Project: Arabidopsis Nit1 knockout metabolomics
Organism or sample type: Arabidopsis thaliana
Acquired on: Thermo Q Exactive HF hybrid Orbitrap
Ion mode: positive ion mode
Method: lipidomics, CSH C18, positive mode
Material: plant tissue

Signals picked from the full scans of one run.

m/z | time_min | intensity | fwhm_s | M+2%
425.8020 | 11.09 | 2.7e6 | 4 | -
913.7790 | 11.09 | 1.4e6 | 4 | 22
850.5972 | 11.09 | 8.4e5 | 5 | -
141.0006 | 11.11 | 3.6e6 | 6 | -
214.1021 | 11.11 | 1.2e6 | 10 | -
131.1626 | 11.12 | 2.7e6 | 6 | -
397.3835 | 11.14 | 2.8e6 | 4 | -
1025.8313 | 11.14 | 2.2e6 | 8 | -
562.5358 | 11.14 | 9.8e5 | 4 | 10
1027.8378 | 11.14 | 6.1e5 | 5 | -
327.3051 | 11.14 | 7.5e5 | 4 | -
156.1134 | 11.15 | 1.1e6 | 74 | -
150.0269 | 11.16 | 4.1e6 | 3 | -
953.8103 | 11.16 | 2.8e6 | 4 | 27
1026.8350 | 11.16 | 1.7e6 | 7 | -
747.6089 | 11.16 | 1.6e6 | 6 | 18
681.6347 | 11.16 | 1.5e6 | 3 | 11
167.0342 | 11.16 | 7.0e5 | 4 | -
904.8344 | 11.16 | 5.2e5 | 6 | -
930.8502 | 11.17 | 1.0e6 | 6 | 28
214.0804 | 11.18 | 1.5e6 | 33 | -
956.8659 | 11.18 | 7.9e5 | 4 | 27
144.1750 | 11.18 | 7.6e5 | 117 | -
132.1385 | 11.18 | 6.5e5 | 12 | -
129.1024 | 11.18 | 5.9e5 | 29 | -
141.0006 | 11.19 | 4.7e6 | 30 | -
236.0728 | 11.19 | 1.7e6 | 25 | -
1000.8495 | 11.19 | 1.0e6 | 4 | 40
159.0305 | 11.19 | 9.7e5 | 36 | -
163.1331 | 11.20 | 1.7e6 | 5 | -
404.7785 | 11.20 | 1.5e6 | 5 | -
323.1971 | 11.20 | 5.7e5 | 14 | -
808.5503 | 11.21 | 1.6e6 | 5 | 14
214.1020 | 11.23 | 1.3e6 | 7 | -
858.8076 | 11.24 | 1.7e6 | 4 | -
884.8233 | 11.25 | 7.3e5 | 5 | 30
630.5984 | 11.27 | 5.9e5 | 4 | -
915.7944 | 11.27 | 3.2e6 | 5 | 24
613.5717 | 11.27 | 1.5e6 | 5 | 16
214.1015 | 11.27 | 1.1e6 | 4 | -
424.7941 | 11.28 | 8.8e5 | 5 | -
722.6825 | 11.30 | 3.5e6 | 4 | 15
214.0852 | 11.30 | 3.1e6 | 4 | -
1006.8966 | 11.30 | 1.9e6 | 3 | 33
727.6378 | 11.30 | 1.8e6 | 4 | -
411.7861 | 11.30 | 5.1e5 | 4 | -
846.8078 | 11.31 | 4.0e6 | 4 | 24
551.5558 | 11.31 | 5.2e5 | 4 | -
413.8019 | 11.32 | 1.1e6 | 5 | -
851.7629 | 11.32 | 7.8e5 | 4 | 20
214.0804 | 11.34 | 1.5e6 | 15 | -
226.9517 | 11.34 | 9.2e5 | 55 | -
150.0269 | 11.35 | 4.0e6 | 8 | -
302.1449 | 11.35 | 2.2e6 | 42 | -
858.8077 | 11.36 | 1.6e6 | 4 | 24
903.7944 | 11.37 | 1.8e6 | 3 | 22
863.7634 | 11.37 | 5.6e5 | 3 | 30
131.1626 | 11.38 | 2.8e6 | 6 | -
232.1199 | 11.38 | 1.5e6 | 206 | -
214.1010 | 11.38 | 1.2e6 | 14 | -
915.7943 | 11.41 | 1.3e6 | 4 | 26
784.5499 | 11.43 | 3.1e6 | 4 | 14
392.7785 | 11.43 | 2.3e6 | 5 | -
545.5091 | 11.44 | 2.6e6 | 4 | 12
851.7631 | 11.44 | 1.0e6 | 3 | -
846.8076 | 11.44 | 2.4e6 | 4 | 22
950.8733 | 11.46 | 1.0e6 | 4 | 30
698.6611 | 11.49 | 2.1e6 | 4 | 19
997.8150 | 11.49 | 1.2e6 | 6 | 32
425.8020 | 11.49 | 1.1e6 | 6 | -
244.2169 | 11.49 | 8.1e5 | 4 | -
244.4676 | 11.49 | 6.4e5 | 4 | -
244.2250 | 11.49 | 5.0e5 | 4 | -
1003.8974 | 11.50 | 1.1e6 | 5 | -
477.4462 | 11.50 | 5.2e5 | 4 | -
216.0948 | 11.52 | 1.1e6 | 144 | -
214.0743 | 11.52 | 7.0e5 | 34 | -
214.1018 | 11.52 | 1.4e6 | 9 | -
352.2489 | 11.53 | 5.2e5 | 79 | -
131.1625 | 11.57 | 2.6e6 | 2 | -
279.1776 | 11.57 | 5.3e5 | 139 | -
216.9230 | 11.58 | 9.6e5 | 53 | -
397.3834 | 11.59 | 8.7e5 | 4 | -
1059.0008 | 11.59 | 1.1e6 | 4 | 33
917.8093 | 11.59 | 5.4e5 | 3 | -
891.7940 | 11.60 | 1.7e6 | 3 | 25
214.0804 | 11.60 | 1.2e6 | 3 | -
613.5717 | 11.61 | 1.4e6 | 4 | -
214.1057 | 11.61 | 5.7e5 | 6 | -
853.7783 | 11.61 | 5.1e5 | 3 | -
912.8544 | 11.62 | 2.7e6 | 4 | 29
380.2800 | 11.62 | 8.9e5 | 131 | -
404.7785 | 11.62 | 7.6e5 | 4 | -
551.5556 | 11.62 | 7.5e5 | 4 | -
630.5987 | 11.62 | 6.0e5 | 3 | -
848.8231 | 11.62 | 5.5e6 | 3 | 21
214.1021 | 11.62 | 1.3e6 | 2 | -
367.2679 | 11.62 | 1.2e6 | 102 | -
808.5502 | 11.62 | 8.9e5 | 6 | -
1034.9276 | 11.63 | 5.8e5 | 3 | -
